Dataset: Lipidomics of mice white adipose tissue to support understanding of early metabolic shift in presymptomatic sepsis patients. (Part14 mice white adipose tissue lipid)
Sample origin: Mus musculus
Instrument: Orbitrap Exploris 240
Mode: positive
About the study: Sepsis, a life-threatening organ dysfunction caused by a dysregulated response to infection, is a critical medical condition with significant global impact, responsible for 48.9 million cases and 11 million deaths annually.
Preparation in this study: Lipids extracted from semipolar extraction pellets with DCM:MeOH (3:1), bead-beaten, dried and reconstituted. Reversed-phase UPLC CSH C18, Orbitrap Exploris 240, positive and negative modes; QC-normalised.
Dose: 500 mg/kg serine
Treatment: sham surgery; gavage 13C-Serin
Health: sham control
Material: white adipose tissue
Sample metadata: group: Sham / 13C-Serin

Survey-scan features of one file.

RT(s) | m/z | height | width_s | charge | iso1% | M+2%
33 | 243.183 | 7.2e7 | 3 | 2 | 28 | -
33 | 485.358 | 5.1e7 | 3 | 1 | 30 | 5
33 | 384.772 | 4.8e7 | 3 | 2 | 50 | -
33 | 221.170 | 8.1e6 | 3 | 2 | 29 | -
33 | 362.759 | 7.6e6 | 3 | 2 | 48 | -
33 | 521.335 | 6.7e6 | 3 | - | - | -
33 | 235.185 | 6.7e6 | 3 | 2 | 26 | -
34 | 202.180 | 9.3e7 | 3 | 1 | 12 | -
34 | 302.196 | 1.1e7 | 3 | 1 | 17 | -
34 | 346.222 | 8.8e6 | 3 | - | - | -
35 | 316.212 | 1.9e8 | 3 | 1 | 17 | 2
35 | 300.217 | 4.1e7 | 3 | 1 | 15 | -
35 | 272.186 | 1.6e7 | 3 | - | - | -
35 | 230.175 | 1.1e7 | 3 | - | - | -
35 | 526.361 | 9.4e6 | 3 | 2 | 81 | -
36 | 599.390 | 6.0e7 | 3 | 1 | 32 | 7
36 | 300.199 | 2.5e7 | 3 | 2 | 32 | -
36 | 460.254 | 1.1e7 | 3 | - | - | -
36 | 248.222 | 6.6e6 | 3 | - | - | -
36 | 221.111 | 2.2e8 | 3 | 1 | 13 | 5
36 | 441.788 | 2.5e7 | 2 | 2 | 56 | -
36 | 882.569 | 1.2e7 | 2 | 1 | 48 | -
36 | 348.210 | 1.1e7 | 4 | 1 | 23 | -
36 | 513.353 | 8.5e6 | 3 | 1 | 41 | -
37 | 238.099 | 1.4e9 | 4 | 1 | 14 | 32
37 | 207.057 | 6.8e7 | 5 | 1 | 13 | 30
37 | 220.089 | 4.6e7 | 5 | 1 | 16 | 28
37 | 202.078 | 2.4e7 | 6 | 1 | 13 | -
37 | 358.258 | 7.3e6 | 3 | 1 | 22 | -
37 | 203.086 | 7.0e6 | 5 | - | - | -
38 | 430.243 | 8.3e7 | 5 | 1 | 25 | 4
38 | 583.377 | 1.1e7 | 3 | 2 | 92 | -
40 | 713.422 | 2.6e7 | 6 | 1 | 42 | 9
40 | 357.215 | 7.0e6 | 5 | 2 | 36 | -
41 | 344.207 | 9.8e6 | 5 | 1 | 17 | -
43 | 205.079 | 3.2e8 | 4 | 1 | 12 | 5
43 | 471.073 | 2.3e7 | 3 | 1 | 29 | 53
43 | 376.259 | 8.8e6 | 3 | 1 | 22 | -
44 | 460.269 | 2.4e8 | 5 | 1 | 28 | 5
44 | 449.349 | 2.8e7 | 3 | 1 | 25 | -
44 | 652.304 | 2.4e7 | 3 | 1 | 42 | 33
44 | 619.283 | 1.6e7 | 3 | 1 | 36 | -
44 | 393.286 | 1.2e7 | 3 | 1 | 24 | -
44 | 219.095 | 1.2e7 | 5 | 1 | 12 | -
44 | 587.312 | 6.5e6 | 3 | - | - | -
45 | 415.211 | 1.1e9 | 4 | 1 | 25 | 4
45 | 488.301 | 3.8e8 | 4 | 1 | 34 | 6
45 | 432.238 | 3.2e8 | 3 | 1 | 28 | 5
45 | 846.442 | 7.1e7 | 3 | 1 | 50 | 14
45 | 474.285 | 6.3e7 | 5 | 1 | 36 | 4
45 | 202.078 | 3.1e7 | 4 | 1 | 12 | -
45 | 281.138 | 2.7e7 | 4 | 1 | 20 | -
45 | 453.168 | 2.6e7 | 5 | 1 | 32 | 8
45 | 299.121 | 2.6e7 | 4 | 1 | 17 | -
45 | 437.193 | 1.9e7 | 6 | 1 | 23 | -
45 | 458.254 | 1.9e7 | 4 | 1 | 32 | -
45 | 295.118 | 1.5e7 | 4 | 1 | 19 | -
45 | 867.371 | 9.7e6 | 3 | 1 | 69 | -
45 | 203.086 | 7.5e6 | 4 | - | - | -
45 | 397.201 | 1.4e7 | 4 | 1 | 29 | -
46 | 250.119 | 6.5e7 | 3 | 1 | 12 | 1
46 | 664.323 | 7.3e6 | 2 | 1 | 45 | -
52 | 245.111 | 2.7e7 | 3 | 1 | 15 | 4
53 | 470.290 | 8.6e6 | 3 | 1 | 31 | -
54 | 266.150 | 1.4e7 | 3 | 1 | 14 | -
54 | 506.267 | 1.2e7 | 3 | 1 | 32 | 32
54 | 210.087 | 1.2e7 | 3 | 1 | 10 | -
54 | 433.178 | 1.0e7 | 3 | 1 | 26 | 30
56 | 572.437 | 7.6e6 | 5 | 1 | 30 | 5
56 | 528.411 | 6.5e6 | 5 | 1 | 30 | 6
58 | 484.384 | 6.8e6 | 5 | 1 | 25 | 5
61 | 674.505 | 6.5e6 | 5 | 1 | 39 | 9
62 | 630.479 | 7.4e6 | 5 | 1 | 34 | 8
62 | 526.293 | 7.4e6 | 3 | 1 | 30 | 8
62 | 568.340 | 7.0e6 | 6 | 1 | 33 | 8
63 | 586.453 | 7.6e6 | 5 | 1 | 31 | 6
64 | 542.426 | 8.3e6 | 5 | 1 | 31 | 6
65 | 297.082 | 2.0e7 | 4 | - | - | -
65 | 223.064 | 1.5e7 | 4 | - | - | -
65 | 389.112 | 1.0e7 | 4 | 1 | 30 | 19
65 | 299.062 | 9.2e6 | 4 | - | - | -
66 | 544.340 | 1.8e7 | 6 | 1 | 33 | 7
66 | 498.400 | 7.2e6 | 5 | 1 | 29 | 6
66 | 454.374 | 7.3e6 | 5 | 1 | 24 | 5
68 | 520.340 | 1.1e7 | 4 | 1 | 29 | 5
71 | 318.300 | 7.5e6 | 3 | 1 | 20 | 2
74 | 282.279 | 4.8e7 | 3 | 1 | 20 | 2
74 | 300.290 | 2.9e7 | 3 | 1 | 20 | 2
79 | 400.342 | 2.7e7 | 5 | 1 | 26 | 4
81 | 496.340 | 7.5e7 | 4 | 1 | 28 | 5
81 | 302.305 | 5.3e7 | 4 | 1 | 21 | 2
84 | 426.358 | 1.5e7 | 5 | 1 | 29 | 4
85 | 529.399 | 2.2e7 | 4 | 1 | 26 | 6
85 | 371.101 | 4.1e7 | 4 | 1 | 28 | 17
85 | 522.355 | 3.3e7 | 5 | 1 | 30 | 5
85 | 223.064 | 3.0e7 | 4 | - | - | -
85 | 445.120 | 2.9e7 | 4 | 1 | 38 | 24
85 | 480.157 | 1.5e7 | 4 | 1 | 39 | 25
85 | 485.113 | 6.5e6 | 4 | 1 | 42 | 24
86 | 463.131 | 7.4e7 | 4 | 1 | 43 | 26
86 | 297.082 | 3.4e7 | 4 | - | - | -
86 | 508.188 | 2.4e7 | 4 | 1 | 43 | 27
86 | 299.062 | 1.5e7 | 4 | - | - | -
86 | 298.082 | 7.2e6 | 4 | - | - | -
87 | 604.363 | 3.1e7 | 4 | 1 | 40 | 10
87 | 531.274 | 1.8e7 | 4 | 1 | 35 | 7
87 | 548.301 | 8.4e6 | 4 | 1 | 35 | 8
112 | 428.373 | 2.9e7 | 5 | 1 | 27 | 4
114 | 524.371 | 2.8e7 | 5 | 1 | 29 | 6
120 | 554.176 | 2.1e8 | 4 | 1 | 50 | 33
120 | 371.101 | 1.8e8 | 4 | 1 | 31 | 17
120 | 537.149 | 4.9e7 | 4 | 1 | 49 | 33
120 | 519.139 | 1.6e7 | 4 | 1 | 51 | 34
120 | 355.070 | 1.4e7 | 4 | 1 | 27 | 20
120 | 223.064 | 8.1e6 | 4 | - | - | -
120 | 575.105 | 6.9e6 | 4 | 1 | 44 | 41
121 | 582.207 | 3.8e7 | 5 | 1 | 53 | 33
121 | 596.223 | 6.8e6 | 5 | 1 | 49 | 37
122 | 518.369 | 1.5e7 | 3 | 1 | 27 | 6
122 | 574.431 | 9.6e6 | 5 | 1 | 34 | 9
123 | 284.331 | 1.0e7 | 5 | 1 | 24 | -
123 | 546.400 | 7.7e6 | 3 | 1 | 29 | 7
130 | 686.574 | 1.3e7 | 6 | 1 | 41 | 11
130 | 691.530 | 1.1e7 | 7 | - | - | -
130 | 353.266 | 9.1e6 | 3 | 1 | 21 | 2
130 | 745.514 | 7.0e6 | 4 | 1 | 43 | 11
135 | 440.410 | 1.7e8 | 4 | 1 | 30 | 5
135 | 371.101 | 1.2e7 | 5 | 1 | 29 | 19
163 | 456.405 | 1.1e7 | 6 | 1 | 30 | 5
166 | 499.376 | 8.5e6 | 5 | 1 | 34 | 7
175 | 649.124 | 6.7e6 | 5 | 1 | 56 | 46
176 | 628.195 | 4.7e8 | 5 | 1 | 59 | 43
176 | 371.101 | 4.6e7 | 5 | 1 | 32 | 17
176 | 656.226 | 3.5e7 | 5 | 1 | 57 | 40
176 | 223.064 | 3.0e7 | 5 | - | - | -
176 | 611.168 | 2.3e7 | 5 | 1 | 59 | 44
176 | 445.120 | 1.5e7 | 4 | 1 | 39 | 23
176 | 593.158 | 1.4e7 | 4 | 1 | 52 | 32
176 | 202.078 | 9.8e6 | 5 | 1 | 11 | -
186 | 487.376 | 7.1e6 | 4 | 1 | 29 | 6
188 | 381.298 | 2.5e7 | 3 | 1 | 24 | 4
188 | 742.637 | 1.3e7 | 5 | 1 | 43 | 11
189 | 747.592 | 1.1e7 | 5 | 1 | 43 | 11
189 | 801.576 | 7.2e6 | 4 | 1 | 53 | 15
194 | 445.120 | 2.0e7 | 3 | 1 | 39 | 24
194 | 522.204 | 1.6e7 | 3 | 1 | 44 | 27
195 | 630.172 | 6.6e6 | 3 | 1 | 54 | 39
196 | 554.176 | 8.6e6 | 3 | 1 | 49 | 34
197 | 468.441 | 1.4e8 | 3 | 1 | 33 | 5
198 | 379.321 | 1.4e7 | 5 | 1 | 23 | -
199 | 371.315 | 2.4e8 | 4 | 1 | 25 | 4
199 | 393.298 | 4.4e7 | 3 | 1 | 24 | 4
199 | 259.190 | 3.7e7 | 4 | 1 | 15 | 2
199 | 444.405 | 2.5e7 | 4 | 1 | 28 | 5
199 | 416.373 | 2.4e7 | 4 | 1 | 26 | 3
199 | 763.606 | 1.3e7 | 3 | 1 | 51 | 15
199 | 409.271 | 1.2e7 | 3 | 1 | 27 | 6
199 | 430.389 | 1.2e7 | 5 | 1 | 27 | 4
199 | 241.180 | 8.1e6 | 4 | 1 | 15 | -
199 | 388.342 | 7.0e6 | 4 | 1 | 22 | 6
207 | 723.588 | 1.1e7 | 4 | 1 | 46 | 11
207 | 362.298 | 9.0e6 | 4 | 2 | 45 | -
209 | 207.174 | 1.2e7 | 3 | 1 | 14 | 1
212 | 379.321 | 1.4e7 | 4 | 1 | 27 | -
213 | 211.206 | 8.6e6 | 4 | 1 | 14 | -
213 | 546.407 | 7.0e6 | 4 | 1 | 37 | 7
215 | 538.145 | 2.2e7 | 4 | 1 | 50 | 33
215 | 521.118 | 1.9e7 | 4 | 1 | 48 | 32
215 | 449.399 | 9.9e6 | 3 | 1 | 30 | 5
215 | 489.391 | 9.5e6 | 5 | 1 | 32 | 6
218 | 723.588 | 6.9e6 | 5 | 1 | 46 | 13
219 | 484.436 | 9.8e6 | 5 | 1 | 31 | 6
221 | 532.391 | 1.1e8 | 5 | 1 | 35 | 7
221 | 476.329 | 4.2e7 | 4 | 1 | 30 | 5
221 | 459.302 | 4.2e7 | 4 | 1 | 32 | 5
221 | 518.376 | 1.3e7 | 4 | 1 | 30 | 6
221 | 481.284 | 7.2e6 | 4 | 1 | 29 | 6
222 | 504.360 | 3.1e7 | 4 | 1 | 33 | 6
223 | 540.426 | 6.7e7 | 4 | 1 | 35 | 8
224 | 730.245 | 2.5e7 | 5 | 1 | 60 | 46
224 | 202.078 | 1.3e7 | 5 | 1 | 11 | -
224 | 667.177 | 1.1e7 | 4 | 1 | 54 | 46
224 | 758.276 | 8.8e6 | 5 | 1 | 76 | 54
224 | 371.101 | 7.1e6 | 4 | 1 | 37 | 22
225 | 702.214 | 7.2e8 | 4 | 1 | 65 | 51
225 | 445.120 | 1.2e7 | 3 | 1 | 32 | 21
225 | 685.187 | 7.9e6 | 4 | 1 | 60 | 66
225 | 744.263 | 7.4e6 | 4 | - | - | -
230 | 381.336 | 6.3e7 | 4 | 1 | 27 | 3
230 | 403.318 | 2.0e7 | 4 | 1 | 27 | 3
230 | 454.425 | 1.4e7 | 5 | 1 | 35 | 4
230 | 398.363 | 1.3e7 | 4 | 1 | 26 | 4
230 | 572.423 | 1.0e7 | 6 | 1 | 38 | 10
230 | 440.410 | 8.1e6 | 5 | 1 | 29 | 4
231 | 426.394 | 1.7e7 | 4 | 1 | 28 | 3
236 | 211.206 | 1.3e7 | 4 | 1 | 16 | 1
242 | 257.211 | 1.3e7 | 3 | 1 | 15 | -
243 | 221.190 | 7.5e6 | 4 | 1 | 17 | -
243 | 459.383 | 6.8e6 | 4 | 1 | 33 | 7
244 | 211.206 | 1.5e7 | 5 | 1 | 16 | 1
245 | 532.472 | 2.8e7 | 5 | 1 | 39 | 7
245 | 504.441 | 1.8e7 | 4 | 1 | 36 | 6
245 | 481.365 | 1.2e7 | 5 | 1 | 33 | 5
245 | 518.457 | 8.2e6 | 5 | 1 | 37 | 8
246 | 255.195 | 4.2e7 | 4 | 1 | 17 | 1
246 | 237.185 | 3.6e7 | 4 | 1 | 17 | 1
246 | 476.410 | 1.7e7 | 5 | 1 | 35 | 7
249 | 596.223 | 4.1e7 | 4 | 1 | 53 | 35
258 | 482.457 | 8.0e6 | 4 | 1 | 34 | 7
258 | 454.426 | 6.6e6 | 5 | 1 | 29 | -
259 | 426.394 | 1.7e7 | 4 | 1 | 29 | 4
259 | 409.368 | 1.6e7 | 4 | 1 | 29 | 5
260 | 211.206 | 1.2e7 | 5 | 1 | 14 | -
261 | 762.180 | 9.3e6 | 7 | 1 | 66 | 51
267 | 447.383 | 1.1e7 | 7 | 1 | 34 | 5
267 | 552.197 | 9.6e6 | 4 | 1 | 45 | 30
271 | 801.552 | 9.2e6 | 4 | 1 | 56 | 16
273 | 666.450 | 9.1e6 | 4 | 1 | 40 | 11
273 | 550.447 | 1.7e7 | 5 | 1 | 37 | 8
274 | 612.163 | 3.0e7 | 5 | 1 | 58 | 41
276 | 554.442 | 6.6e6 | 5 | 1 | 38 | 9
280 | 714.507 | 1.2e7 | 7 | 1 | 42 | 11
284 | 692.465 | 6.5e6 | 5 | 1 | 44 | 13
286 | 776.232 | 5.8e8 | 5 | 1 | 73 | 61
286 | 832.295 | 1.5e7 | 4 | 1 | 71 | 51
286 | 202.078 | 1.0e7 | 5 | 1 | 16 | -
286 | 741.195 | 8.0e6 | 5 | 1 | 66 | 54
286 | 818.281 | 7.5e6 | 5 | 1 | 79 | 54
286 | 804.264 | 4.4e7 | 4 | 1 | 61 | 51
288 | 726.530 | 1.3e7 | 5 | 1 | 46 | 14
288 | 670.468 | 1.2e7 | 5 | 1 | 49 | 12
292 | 568.457 | 7.7e6 | 5 | 1 | 36 | -
292 | 624.520 | 6.5e6 | 5 | 1 | 43 | 12
293 | 608.465 | 8.1e6 | 7 | 1 | 35 | 7
295 | 762.180 | 1.2e7 | 5 | 1 | 74 | 57
301 | 568.457 | 3.7e7 | 5 | 1 | 37 | 8
305 | 668.465 | 1.0e7 | 5 | 1 | 43 | 10
312 | 736.528 | 1.2e7 | 7 | 1 | 45 | -
313 | 718.481 | 7.3e6 | 7 | 1 | 47 | 19
315 | 494.457 | 1.5e7 | 5 | 1 | 35 | 6
316 | 449.399 | 4.2e7 | 5 | 1 | 32 | 6
316 | 466.425 | 2.4e7 | 5 | 1 | 31 | 5
316 | 431.388 | 1.7e7 | 5 | 1 | 30 | 5
316 | 522.488 | 1.5e7 | 5 | 1 | 40 | 7
316 | 471.381 | 1.1e7 | 5 | 1 | 32 | 5
316 | 508.472 | 7.5e6 | 7 | 1 | 38 | 7
316 | 211.206 | 7.3e6 | 5 | 1 | 18 | -
318 | 762.180 | 1.2e7 | 5 | 1 | 66 | 56
319 | 738.543 | 1.2e7 | 16 | 1 | 45 | -
322 | 854.569 | 6.8e6 | 6 | 1 | 57 | 18
326 | 670.242 | 5.1e7 | 5 | 1 | 61 | 44
331 | 876.560 | 7.1e6 | 6 | 1 | 51 | 16
331 | 754.538 | 6.8e6 | 7 | 1 | 48 | 14
337 | 694.481 | 1.3e7 | 7 | 1 | 45 | 14
337 | 670.505 | 6.7e6 | 5 | 1 | 46 | 13
339 | 480.441 | 6.8e6 | 5 | 1 | 34 | -
341 | 902.575 | 9.0e6 | 6 | 1 | 56 | 19
343 | 780.554 | 1.9e7 | 7 | 1 | 50 | 15
343 | 582.473 | 6.7e6 | 5 | 1 | 39 | 9
344 | 554.442 | 2.0e7 | 6 | 1 | 38 | 9
344 | 830.569 | 1.3e7 | 10 | 1 | 53 | 16
344 | 730.538 | 1.0e7 | 18 | 1 | 45 | 13
345 | 686.182 | 2.1e7 | 5 | 1 | 61 | 49
345 | 762.544 | 7.0e6 | 7 | 1 | 48 | -
347 | 708.554 | 6.6e6 | 7 | 1 | 43 | 12
352 | 626.216 | 1.2e7 | 5 | 1 | 59 | 40
354 | 519.438 | 3.6e7 | 7 | 1 | 37 | 7
354 | 479.446 | 3.3e7 | 5 | 1 | 35 | 6
354 | 542.514 | 1.3e7 | 6 | 1 | 37 | 7
354 | 570.546 | 8.0e6 | 7 | 1 | 41 | 8
356 | 670.506 | 8.0e6 | 5 | 1 | 45 | -
357 | 756.554 | 1.7e7 | 27 | 1 | 48 | 13
361 | 764.557 | 6.6e6 | 8 | 1 | 49 | 12
362 | 646.504 | 6.7e6 | 6 | 1 | 47 | -
364 | 780.554 | 1.8e7 | 7 | 1 | 48 | 18
364 | 806.569 | 3.8e7 | 7 | 1 | 52 | 15
366 | 664.527 | 7.4e6 | 8 | 1 | 44 | 12
367 | 742.538 | 8.7e6 | 7 | 1 | 51 | 12
369 | 878.283 | 1.8e7 | 6 | 1 | 86 | 67
369 | 906.314 | 9.5e6 | 6 | 1 | 81 | 70
369 | 850.251 | 3.8e8 | 6 | 1 | 82 | 69
369 | 719.570 | 2.8e7 | 6 | 1 | 43 | 13
369 | 624.520 | 7.7e6 | 10 | 1 | 42 | -
371 | 738.543 | 1.4e7 | 7 | 1 | 42 | 14
373 | 720.496 | 2.2e7 | 6 | 1 | 46 | 12
374 | 568.457 | 2.3e7 | 7 | 1 | 35 | 8
377 | 702.214 | 1.1e7 | 7 | 1 | 68 | 49
380 | 782.569 | 2.9e7 | 7 | 1 | 50 | 14
380 | 698.499 | 8.5e6 | 6 | 1 | 46 | 11
380 | 768.553 | 8.4e6 | 7 | 1 | 48 | 14
380 | 790.573 | 7.7e6 | 11 | 1 | 49 | -
381 | 622.504 | 1.1e7 | 6 | 1 | 42 | -
384 | 646.504 | 8.1e6 | 6 | 1 | 42 | -
388 | 740.558 | 1.2e7 | 13 | 1 | 48 | -
390 | 550.519 | 2.4e7 | 6 | 1 | 41 | 9
390 | 499.412 | 1.9e7 | 6 | 1 | 32 | 6
390 | 522.488 | 1.6e7 | 6 | 1 | 35 | 7
390 | 536.504 | 9.3e6 | 6 | 1 | 38 | 8
391 | 494.457 | 8.6e7 | 6 | 1 | 34 | 6
391 | 477.430 | 1.3e7 | 6 | 1 | 33 | 6
393 | 702.214 | 4.9e7 | 7 | 1 | 65 | 49
393 | 595.137 | 8.7e6 | 7 | 1 | 52 | 39
397 | 756.554 | 1.7e8 | 7 | 1 | 47 | 13
397 | 744.554 | 3.6e7 | 7 | 1 | 49 | 12
397 | 636.520 | 8.8e6 | 8 | 1 | 47 | -
397 | 690.543 | 7.1e7 | 7 | 1 | 43 | 10
397 | 646.481 | 3.0e7 | 5 | 1 | 38 | 9
397 | 746.513 | 2.7e7 | 7 | 1 | 55 | 23
397 | 736.585 | 1.6e7 | 6 | 1 | 44 | 14
397 | 764.559 | 7.6e6 | 7 | 1 | 53 | -
399 | 766.574 | 4.7e7 | 7 | 1 | 48 | 12
400 | 696.496 | 7.4e7 | 7 | 1 | 43 | 12
400 | 782.569 | 5.9e7 | 8 | 1 | 49 | 14
400 | 750.565 | 1.4e7 | 8 | 1 | 48 | 14
401 | 703.575 | 2.9e8 | 7 | 1 | 44 | 12
401 | 716.559 | 1.2e7 | 24 | 1 | 41 | 10
402 | 494.457 | 1.9e7 | 6 | 1 | 33 | 7
402 | 714.543 | 1.6e7 | 10 | 1 | 42 | -
402 | 451.415 | 7.7e6 | 6 | 1 | 37 | 6
407 | 638.536 | 1.6e7 | 7 | 1 | 43 | 14
407 | 806.569 | 1.5e8 | 7 | 1 | 52 | 19
407 | 594.473 | 2.1e7 | 8 | 1 | 40 | 10
411 | 706.538 | 4.3e7 | 8 | 1 | 44 | 11
413 | 636.520 | 9.9e6 | 7 | 1 | 40 | -
414 | 477.430 | 1.3e7 | 9 | 1 | 34 | 7
418 | 738.647 | 9.7e6 | 9 | 1 | 45 | -
419 | 832.585 | 2.5e7 | 15 | 1 | 53 | 16
419 | 638.536 | 1.1e7 | 8 | 1 | 43 | -
422 | 620.489 | 3.0e7 | 7 | 1 | 42 | 10
422 | 625.444 | 7.0e6 | 7 | 1 | 46 | 9
422 | 676.552 | 6.9e6 | 7 | 1 | 45 | 37
422 | 836.544 | 8.5e6 | 9 | 1 | 55 | 21
429 | 732.554 | 2.6e8 | 10 | 1 | 46 | 13
429 | 754.535 | 7.5e6 | 9 | 1 | 48 | -
430 | 744.260 | 4.1e7 | 7 | 1 | 71 | 53
432 | 582.473 | 9.0e6 | 8 | 1 | 45 | 9
433 | 536.165 | 1.1e7 | 7 | 1 | 47 | 33
435 | 904.591 | 3.5e7 | 7 | 1 | 53 | 17
435 | 887.564 | 8.0e6 | 7 | 1 | 55 | 20
438 | 782.569 | 8.6e8 | 7 | 1 | 49 | 14
438 | 764.523 | 4.9e7 | 7 | 1 | 50 | 18
438 | 820.525 | 6.5e6 | 7 | 1 | 43 | 21
439 | 804.551 | 2.2e7 | 8 | 1 | 51 | -
439 | 202.078 | 7.4e6 | 12 | 1 | 9 | -
440 | 672.497 | 9.7e6 | 8 | 1 | 46 | 13
443 | 650.536 | 1.3e7 | 7 | 1 | 47 | -
443 | 722.512 | 9.0e6 | 9 | 1 | 45 | -
445 | 582.473 | 1.6e7 | 7 | 1 | 41 | 9
446 | 706.596 | 7.8e6 | 12 | - | - | -
449 | 705.591 | 1.2e7 | 9 | - | - | -
449 | 704.558 | 1.0e7 | 12 | - | - | -
450 | 760.201 | 9.8e6 | 7 | 1 | 69 | 55
450 | 852.230 | 9.0e6 | 7 | 1 | 74 | 65
452 | 808.585 | 1.6e8 | 10 | 1 | 51 | 15
452 | 790.538 | 2.7e7 | 8 | 1 | 52 | 18
453 | 812.545 | 9.7e6 | 9 | 1 | 47 | 17
456 | 758.569 | 6.6e8 | 9 | 1 | 47 | 13
456 | 780.551 | 2.2e7 | 8 | 1 | 43 | -
456 | 790.575 | 2.1e7 | 8 | 1 | 50 | 17
457 | 652.551 | 1.8e7 | 8 | 1 | 45 | -
459 | 776.232 | 7.1e6 | 8 | 1 | 79 | 63
460 | 736.585 | 2.6e7 | 9 | 1 | 48 | 12
461 | 650.536 | 2.3e7 | 7 | 1 | 43 | -
461 | 706.598 | 9.3e6 | 6 | 1 | 45 | -
468 | 700.234 | 1.1e7 | 7 | 1 | 64 | 47
469 | 690.542 | 1.2e7 | 9 | 1 | 43 | 20
470 | 784.585 | 2.5e8 | 8 | 1 | 49 | 14
470 | 806.567 | 8.6e6 | 8 | 1 | 50 | -
471 | 652.551 | 2.8e7 | 7 | 1 | 45 | 12
471 | 708.614 | 1.2e7 | 7 | 1 | 47 | 12
471 | 834.601 | 1.0e7 | 8 | 1 | 53 | 17
472 | 740.523 | 3.4e7 | 8 | 1 | 47 | 15
473 | 634.504 | 8.6e6 | 7 | 1 | 41 | 12
474 | 720.554 | 2.6e7 | 9 | 1 | 44 | 11
479 | 792.591 | 1.4e7 | 10 | 1 | 50 | -
480 | 952.302 | 7.5e6 | 8 | 1 | 92 | 78
481 | 596.489 | 1.0e7 | 9 | 1 | 43 | -
482 | 980.333 | 8.7e6 | 8 | 1 | 89 | 76
482 | 924.270 | 2.3e8 | 8 | 1 | 88 | 80
483 | 808.585 | 1.2e7 | 18 | - | - | -
484 | 758.569 | 1.8e8 | 8 | 1 | 48 | 13
484 | 716.559 | 2.0e7 | 9 | 1 | 45 | -
485 | 766.538 | 3.0e7 | 8 | 1 | 51 | 15
486 | 566.478 | 1.2e7 | 12 | 1 | 39 | 8
487 | 753.613 | 8.9e7 | 9 | 1 | 44 | 12
487 | 692.559 | 3.7e7 | 10 | 1 | 44 | 11
490 | 852.230 | 9.4e6 | 8 | 1 | 74 | 66
491 | 716.522 | 1.1e7 | 10 | 1 | 43 | 15
492 | 746.570 | 9.5e7 | 9 | 1 | 46 | 13
493 | 784.585 | 8.3e7 | 11 | 1 | 49 | 14
493 | 766.575 | 4.4e7 | 8 | 1 | 48 | 13
496 | 748.528 | 9.4e7 | 8 | 1 | 50 | 14
497 | 596.489 | 1.0e8 | 9 | 1 | 40 | 9
499 | 624.520 | 1.4e7 | 10 | 1 | 41 | 11
499 | 439.415 | 2.0e7 | 8 | 1 | 32 | -
499 | 601.444 | 1.7e7 | 10 | 1 | 39 | -
499 | 652.551 | 1.4e7 | 11 | - | - | -
499 | 617.418 | 1.1e7 | 10 | 1 | 39 | 13
502 | 718.574 | 2.3e7 | 26 | 1 | 44 | -
505 | 794.606 | 9.7e6 | 12 | 1 | 51 | -
